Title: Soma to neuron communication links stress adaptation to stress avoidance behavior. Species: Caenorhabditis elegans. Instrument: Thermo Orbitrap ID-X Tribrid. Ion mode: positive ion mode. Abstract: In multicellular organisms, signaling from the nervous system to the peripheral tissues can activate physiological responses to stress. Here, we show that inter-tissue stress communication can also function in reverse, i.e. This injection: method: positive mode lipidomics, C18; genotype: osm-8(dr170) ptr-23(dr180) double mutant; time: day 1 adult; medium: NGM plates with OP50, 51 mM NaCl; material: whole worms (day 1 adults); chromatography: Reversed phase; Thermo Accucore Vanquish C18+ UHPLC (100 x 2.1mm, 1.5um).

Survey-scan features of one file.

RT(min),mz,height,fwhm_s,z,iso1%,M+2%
14.92,706.5382,3.9e5,8,1,37,-
14.92,466.4616,2.3e5,8,-,-,-
14.92,1477.1428,2.1e5,6,1,101,-
14.92,747.6371,1.9e5,11,1,41,-
14.94,655.5510,1.8e6,8,1,42,-
14.94,483.4772,1.7e6,6,1,30,-
14.94,698.5929,1.3e6,6,1,45,-
14.94,756.6711,1.2e6,6,1,57,17
14.94,1327.1211,1.1e6,6,1,99,39
14.94,759.5727,1.1e6,11,-,-,-
14.94,1332.0766,5.9e5,6,1,83,-
14.94,728.6397,5.6e5,8,1,47,-
14.94,714.6247,5.6e5,8,1,32,-
14.94,766.5748,5.1e5,8,1,38,-
14.94,676.5275,3.4e5,8,-,-,-
14.94,754.5358,3.1e5,11,1,42,-
14.94,693.5065,2.0e5,8,-,-,-
14.94,405.4455,1.9e5,6,-,-,-
14.94,686.5928,1.6e5,9,-,-,-
14.97,790.5961,1.5e6,11,1,56,15
14.97,422.3993,1.1e6,8,1,30,-
14.97,796.6211,7.3e5,8,1,54,23
14.97,787.6657,7.1e5,8,1,48,-
14.97,807.6220,6.4e5,9,1,58,-
14.97,835.6536,5.9e5,9,1,53,-
14.97,525.5604,3.5e5,8,1,41,-
14.97,812.5783,2.8e5,8,1,40,-
14.97,804.6921,2.7e5,8,1,47,-
14.97,489.5395,2.7e5,8,-,-,-
14.97,832.7234,2.2e5,8,1,50,-
14.97,402.2487,2.1e5,29,-,-,-
14.97,1464.1014,2.0e5,6,-,-,-
14.97,657.6028,1.9e5,6,-,-,-
14.97,877.7002,1.8e5,8,-,-,-
14.99,762.6005,1.8e6,8,1,49,12
14.99,789.6478,1.1e6,9,1,47,11
14.99,778.5955,5.7e5,8,1,48,-
14.99,537.5354,5.6e5,9,1,31,-
14.99,582.5934,3.8e5,9,1,40,-
14.99,380.2279,2.8e5,30,-,-,-
14.99,809.6479,2.4e5,8,-,-,-
14.99,1460.1061,2.1e5,8,1,95,-
14.99,404.2279,1.9e5,30,-,-,-
14.99,274.2741,1.6e5,29,-,-,-
15.02,634.5406,9.8e5,9,1,41,6
15.02,850.6319,5.0e5,8,1,54,-
15.02,420.2592,4.3e5,27,-,-,-
15.02,390.2487,4.3e5,27,-,-,-
15.02,448.2905,3.7e5,27,-,-,-
15.02,334.2225,3.5e5,27,-,-,-
15.02,388.2695,2.7e5,30,-,-,-
15.02,750.5403,2.6e5,8,1,55,-
15.02,348.2381,2.4e5,29,-,-,-
15.02,306.1912,2.3e5,30,-,-,-
15.02,434.2748,2.2e5,29,-,-,-
15.02,290.1963,2.1e5,27,-,-,-
15.02,478.3011,1.9e5,27,-,-,-
15.02,662.5724,1.9e5,8,-,-,-
15.02,422.2748,1.9e5,26,-,-,-
15.05,740.5591,6.0e5,21,1,54,-
15.05,614.5719,2.1e5,6,-,-,-
15.05,358.2225,1.8e5,30,-,-,-
15.05,438.2697,1.7e5,27,-,-,-
15.05,777.6478,1.7e5,6,-,-,-
15.07,792.5511,2.7e5,6,1,52,-
15.07,844.6538,2.2e5,8,-,-,-
15.07,288.1806,1.7e5,33,-,-,-
15.10,786.6005,1.7e6,9,1,53,-
15.10,646.5406,1.7e6,9,1,48,10
15.10,708.5116,5.6e5,26,1,55,13
15.10,848.6136,5.3e5,8,1,58,-
15.10,836.6134,4.7e5,9,1,67,-
15.10,872.6843,4.5e5,8,1,53,-
15.10,781.6190,4.4e5,9,1,48,-
15.10,884.6850,4.1e5,8,1,69,-
15.10,721.5071,4.1e5,18,1,42,-
15.10,674.5716,2.9e5,9,1,47,-
15.10,808.5832,2.3e5,8,1,61,-
15.10,651.4959,2.3e5,11,1,50,-
15.12,596.5250,4.3e5,9,1,43,-
15.12,664.4571,3.6e5,11,1,25,-
15.12,810.6363,3.5e5,9,1,50,-
15.12,778.5748,1.8e5,6,-,-,-
15.15,750.5586,3.6e5,26,-,-,-
15.15,802.7132,3.0e5,8,-,-,-
15.15,813.6455,2.1e5,8,-,-,-
15.15,764.5753,1.6e5,17,1,51,-
15.17,838.6323,6.7e5,9,1,59,22
15.17,793.6701,5.3e5,9,1,22,-
15.17,462.3062,2.4e5,29,-,-,-
15.17,462.2698,1.8e5,30,-,-,-
15.17,322.1861,1.8e5,213,-,-,-
15.20,720.5539,1.9e6,8,1,42,12
15.20,436.3421,1.3e6,26,1,29,-
15.20,774.5407,5.2e5,8,1,47,-
15.20,413.2662,4.9e5,27,-,-,-
15.20,406.2436,4.6e5,27,-,-,-
15.20,364.2331,4.6e5,27,-,-,-
15.20,350.2174,4.1e5,27,-,-,-
15.20,408.2592,3.9e5,26,-,-,-
15.20,376.2330,3.8e5,27,-,-,-
15.20,404.2643,3.7e5,27,-,-,-
15.20,478.3891,3.3e5,27,-,-,-
15.20,622.5406,3.3e5,8,1,46,-
15.20,464.2853,2.8e5,27,-,-,-
15.20,432.2955,2.7e5,26,-,-,-
15.20,352.2330,2.6e5,26,-,-,-
15.20,374.2538,2.4e5,27,-,-,-
15.20,1495.1326,1.8e5,9,-,-,-
15.20,815.6621,1.8e5,12,1,61,-
15.20,378.2486,1.7e5,27,-,-,-
15.20,494.2960,1.7e5,27,-,-,-
15.22,674.6293,1.3e6,6,1,45,11
15.22,525.5606,1.0e6,6,1,37,-
15.22,657.6029,5.8e5,6,1,36,-
15.22,679.5847,5.6e5,6,-,-,-
15.22,702.6607,5.0e5,6,1,50,-
15.22,489.5395,4.3e5,6,1,31,-
15.22,782.5705,3.3e5,8,1,49,-
15.22,700.6083,2.7e5,6,-,-,-
15.22,466.3011,1.7e5,26,-,-,-
15.25,678.5436,3.5e5,6,1,47,-
15.25,821.6752,2.6e5,6,1,55,-
15.25,830.6728,2.5e5,9,1,48,-
15.25,688.5873,1.8e5,12,1,51,-
15.27,660.5565,1.4e6,8,1,46,11
15.27,684.2031,8.1e5,8,1,65,49
15.27,872.6845,6.8e5,9,1,60,-
15.27,744.5540,6.2e5,9,1,45,-
15.27,766.5750,4.5e5,12,-,-,-
15.27,817.6417,3.5e5,8,-,-,-
15.27,780.5512,3.3e5,12,1,46,-
15.30,789.6855,7.8e5,8,-,-,-
15.30,789.6953,5.4e5,9,1,52,-
15.30,1488.1353,2.6e5,11,1,91,-
15.30,820.6533,2.3e5,9,-,-,-
15.30,1462.1201,1.9e5,12,1,68,-
15.32,811.6297,1.5e6,12,1,50,-
15.32,847.7008,5.6e5,9,1,45,-
15.32,1490.1134,4.9e5,8,1,91,44
15.32,754.6186,2.9e5,9,1,53,-
15.35,850.6316,1.4e6,8,1,55,17
15.35,703.5468,2.8e5,8,-,-,-
15.35,754.5365,2.2e5,9,1,40,-
15.35,1464.0957,1.9e5,6,1,72,-
15.35,777.6122,1.7e5,8,-,-,-
15.37,810.5980,1.4e6,9,1,48,-
15.37,796.6210,6.9e5,8,1,47,13
15.37,788.6642,2.9e5,11,-,-,-
15.40,646.5406,1.2e6,8,1,44,11
15.40,901.7114,4.0e5,20,-,-,-
15.40,672.5564,2.8e5,12,1,49,-
15.42,759.6370,8.9e5,9,1,47,-
15.42,544.4937,5.1e5,6,1,37,-
15.42,674.5723,2.0e5,6,1,33,-
15.42,651.4963,2.0e5,6,-,-,-
15.45,717.5906,4.2e5,8,1,43,-
15.45,1432.1107,4.0e5,5,1,81,-
15.45,726.5412,1.8e5,8,-,-,-
15.48,1456.1106,1.8e6,8,1,91,44
15.48,750.5403,1.0e6,8,1,49,-
15.48,770.5692,7.6e5,8,1,45,-
15.48,738.5666,7.0e5,8,1,50,-
15.48,815.6628,4.2e5,8,1,52,-
15.48,766.5980,3.5e5,8,1,50,-
15.48,1486.1210,2.4e5,8,1,79,-
15.48,902.7146,2.3e5,21,-,-,-
15.48,779.5931,2.2e5,6,1,51,-
15.48,829.6785,1.9e5,9,-,-,-
15.50,720.5539,6.3e5,8,1,49,-
15.50,708.5117,4.4e5,32,1,48,-
15.50,650.5720,3.8e5,6,1,36,-
15.50,627.4960,2.9e5,9,-,-,-
15.50,418.2436,2.6e5,123,-,-,-
15.50,628.4995,2.3e5,14,-,-,-
15.50,775.6324,2.1e5,6,-,-,-
15.53,1482.1262,2.2e5,6,1,98,-
15.53,849.7134,2.0e5,6,-,-,-
15.53,438.2698,1.9e5,32,-,-,-
15.53,1418.0951,1.7e5,6,-,-,-
15.55,390.2487,4.3e5,32,1,20,-
15.58,730.6556,1.9e6,6,1,47,13
15.58,758.6868,1.5e6,6,1,54,17
15.58,756.5907,9.2e5,12,1,52,-
15.58,716.5591,9.0e5,8,1,49,-
15.58,735.6111,6.7e5,6,1,44,-
15.58,771.6820,6.0e5,6,1,40,-
15.58,686.5719,4.9e5,8,1,53,-
15.58,584.5251,4.7e5,9,1,34,-
15.58,713.6291,3.9e5,6,1,47,-
15.58,432.2956,2.7e5,46,-,-,-
15.58,786.6369,2.6e5,9,-,-,-
15.58,589.4803,2.0e5,8,1,39,-
15.58,422.2749,2.0e5,30,-,-,-
15.58,844.6542,1.8e5,6,-,-,-
15.60,784.5852,1.4e6,8,1,46,-
15.60,838.6325,7.7e5,9,1,57,-
15.60,840.6477,5.1e5,9,1,58,-
15.60,408.2593,3.9e5,30,-,-,-
15.63,760.6218,8.9e5,11,1,50,13
